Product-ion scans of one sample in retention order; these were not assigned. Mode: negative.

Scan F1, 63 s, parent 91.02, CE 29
Peak m/z | rel_int
61.04 | 1
71.92 | 1
77.04 | 1
90.71 | 100

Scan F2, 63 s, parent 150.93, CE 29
Peak m/z | rel_int
99.79 | 7
132.89 | 1
150.92 | 100

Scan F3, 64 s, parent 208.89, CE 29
Peak m/z | rel_int
190.88 | 99
208.76 | 100

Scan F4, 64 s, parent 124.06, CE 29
Peak m/z | rel_int
61.66 | 100
79.04 | 11
79.67 | 61
123.90 | 18

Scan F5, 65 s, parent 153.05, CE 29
Peak m/z | rel_int
50.80 | 36
51.86 | 53
99.91 | 14
100.90 | 11
108.93 | 4
152.91 | 100

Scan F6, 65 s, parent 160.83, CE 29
Peak m/z | rel_int
116.72 | 100
130.79 | 4

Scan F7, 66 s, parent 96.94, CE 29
Peak m/z | rel_int
52.66 | 4
96.71 | 100

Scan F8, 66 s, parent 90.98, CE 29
Peak m/z | rel_int
71.88 | 1
90.73 | 100

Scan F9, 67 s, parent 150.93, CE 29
Peak m/z | rel_int
88.80 | 2
99.00 | 3
99.87 | 14
106.80 | 2
118.75 | 2
121.84 | 4
130.92 | 2
132.87 | 6
135.82 | 2
150.86 | 100

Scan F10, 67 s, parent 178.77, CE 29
Peak m/z | rel_int
118.82 | 5
134.63 | 100
142.93 | 7
161.02 | 20

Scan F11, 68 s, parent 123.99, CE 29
Peak m/z | rel_int
61.70 | 100
79.00 | 17
79.73 | 61
104.92 | 7
123.81 | 15

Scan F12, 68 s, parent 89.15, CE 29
Peak m/z | rel_int
87.94 | 20
88.78 | 100

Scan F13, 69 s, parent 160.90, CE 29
Peak m/z | rel_int
116.74 | 100

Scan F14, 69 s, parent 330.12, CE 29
Peak m/z | rel_int
226.01 | 10
270.05 | 100
271.02 | 11

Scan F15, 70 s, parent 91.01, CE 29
Peak m/z | rel_int
71.88 | 1
89.11 | 1
90.76 | 100

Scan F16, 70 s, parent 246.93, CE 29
Peak m/z | rel_int
160.87 | 38
202.94 | 100

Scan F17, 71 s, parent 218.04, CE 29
Peak m/z | rel_int
120.77 | 100

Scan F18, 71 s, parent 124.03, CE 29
Peak m/z | rel_int
61.81 | 100
79.03 | 22
79.82 | 57
104.89 | 7
123.83 | 17

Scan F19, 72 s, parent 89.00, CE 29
Peak m/z | rel_int
87.88 | 18
88.83 | 100

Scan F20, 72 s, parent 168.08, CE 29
Peak m/z | rel_int
123.86 | 100
147.91 | 68

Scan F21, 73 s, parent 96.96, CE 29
Peak m/z | rel_int
52.75 | 3
96.79 | 100

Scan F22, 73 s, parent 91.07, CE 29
Peak m/z | rel_int
60.92 | 1
71.91 | 1
90.80 | 100

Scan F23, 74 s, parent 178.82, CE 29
Peak m/z | rel_int
88.84 | 5
92.87 | 5
118.93 | 13
134.65 | 100
135.97 | 5
142.93 | 10
160.98 | 27
162.93 | 38

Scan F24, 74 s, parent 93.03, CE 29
Peak m/z | rel_int
72.92 | 1
92.78 | 100

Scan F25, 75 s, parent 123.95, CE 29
Peak m/z | rel_int
61.60 | 100
78.69 | 7
79.67 | 60
104.84 | 8
123.90 | 23

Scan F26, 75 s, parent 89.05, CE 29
Peak m/z | rel_int
87.87 | 14
88.89 | 100

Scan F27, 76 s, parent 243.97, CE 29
Peak m/z | rel_int
95.78 | 48
117.90 | 73
119.00 | 10
161.99 | 6
163.96 | 58
164.92 | 6
181.95 | 8
198.03 | 11
225.88 | 100
226.89 | 10

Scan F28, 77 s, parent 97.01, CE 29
Peak m/z | rel_int
52.63 | 3
96.66 | 100

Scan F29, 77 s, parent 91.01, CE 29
Peak m/z | rel_int
71.93 | 1
90.71 | 100

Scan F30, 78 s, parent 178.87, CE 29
Peak m/z | rel_int
88.77 | 7
106.76 | 4
118.73 | 10
130.98 | 5
134.81 | 100
142.77 | 14
160.86 | 26

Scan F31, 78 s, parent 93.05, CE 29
Peak m/z | rel_int
61.95 | 1
73.89 | 1
92.80 | 100

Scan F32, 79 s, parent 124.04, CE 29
Peak m/z | rel_int
61.72 | 100
79.58 | 79
104.84 | 8
123.86 | 18

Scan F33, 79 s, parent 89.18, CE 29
Peak m/z | rel_int
87.89 | 16
88.83 | 100

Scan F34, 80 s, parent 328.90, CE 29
Peak m/z | rel_int
134.76 | 5
270.08 | 5
284.09 | 16
285.09 | 100

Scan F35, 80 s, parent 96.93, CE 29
Peak m/z | rel_int
52.76 | 3
96.71 | 100

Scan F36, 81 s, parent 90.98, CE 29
Peak m/z | rel_int
72.93 | 1
90.78 | 100

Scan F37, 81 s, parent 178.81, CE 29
Peak m/z | rel_int
88.80 | 14
118.82 | 8
134.66 | 100
142.89 | 11
160.41 | 5
161.07 | 39

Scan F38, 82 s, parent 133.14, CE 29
Peak m/z | rel_int
132.87 | 100

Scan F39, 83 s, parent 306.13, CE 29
Peak m/z | rel_int
132.96 | 100
134.25 | 35
243.39 | 23
261.04 | 48
262.18 | 34
279.32 | 29
286.92 | 40
288.23 | 53
295.62 | 22
301.12 | 28

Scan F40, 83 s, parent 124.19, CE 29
Peak m/z | rel_int
61.65 | 100
79.62 | 66
104.94 | 5
123.83 | 45

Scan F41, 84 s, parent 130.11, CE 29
Peak m/z | rel_int
128.94 | 8
129.94 | 100

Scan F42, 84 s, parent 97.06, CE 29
Peak m/z | rel_int
52.65 | 3
96.71 | 100

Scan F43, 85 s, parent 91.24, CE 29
Peak m/z | rel_int
75.90 | 100

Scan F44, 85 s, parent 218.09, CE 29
Peak m/z | rel_int
87.91 | 100
145.98 | 7

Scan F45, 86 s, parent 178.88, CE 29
Peak m/z | rel_int
86.75 | 4
88.83 | 16
118.69 | 21
130.85 | 7
132.89 | 92
134.74 | 100
142.98 | 24
160.94 | 48
178.99 | 4

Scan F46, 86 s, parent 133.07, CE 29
Peak m/z | rel_int
114.88 | 1
132.89 | 100

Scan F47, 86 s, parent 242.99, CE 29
Peak m/z | rel_int
96.82 | 6
162.83 | 91
163.98 | 6
170.88 | 100
172.01 | 5

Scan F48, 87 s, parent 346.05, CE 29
Peak m/z | rel_int
211.01 | 100

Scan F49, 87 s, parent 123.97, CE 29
Peak m/z | rel_int
61.79 | 100
79.16 | 24
79.79 | 65
104.85 | 8
123.81 | 21

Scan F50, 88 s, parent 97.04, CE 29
Peak m/z | rel_int
52.75 | 3
96.73 | 100

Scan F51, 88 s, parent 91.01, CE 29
Peak m/z | rel_int
70.92 | 1
71.88 | 1
72.98 | 1
88.03 | 1
90.83 | 100

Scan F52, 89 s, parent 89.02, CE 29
Peak m/z | rel_int
74.88 | 1
88.75 | 100

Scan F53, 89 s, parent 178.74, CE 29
Peak m/z | rel_int
88.87 | 10
112.87 | 5
118.87 | 21
130.88 | 5
132.95 | 39
134.64 | 100
142.96 | 23
148.94 | 6
158.88 | 4
160.81 | 59

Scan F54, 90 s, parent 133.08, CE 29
Peak m/z | rel_int
131.86 | 1
132.91 | 100

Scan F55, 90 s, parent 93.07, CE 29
Peak m/z | rel_int
59.90 | 1
73.88 | 1
92.79 | 100

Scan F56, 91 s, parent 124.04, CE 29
Peak m/z | rel_int
61.76 | 100
79.51 | 71
104.87 | 11
123.96 | 28

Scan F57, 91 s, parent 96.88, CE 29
Peak m/z | rel_int
52.72 | 3
96.70 | 100

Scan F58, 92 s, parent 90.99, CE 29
Peak m/z | rel_int
58.91 | 1
75.93 | 1
76.95 | 1
90.77 | 100

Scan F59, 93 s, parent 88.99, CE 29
Peak m/z | rel_int
87.69 | 19
88.66 | 100

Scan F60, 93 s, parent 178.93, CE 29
Peak m/z | rel_int
88.83 | 17
118.98 | 11
130.71 | 6
132.88 | 48
134.69 | 100
142.93 | 21
148.94 | 5
160.75 | 57
178.97 | 4

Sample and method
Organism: Nicotiana tabacum
Run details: strain: White Burley; method: LC-MS negative ion mode, Thermo LTQ; material: leaf
Data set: M-CMV infected Nicotiana tabacum
Accession: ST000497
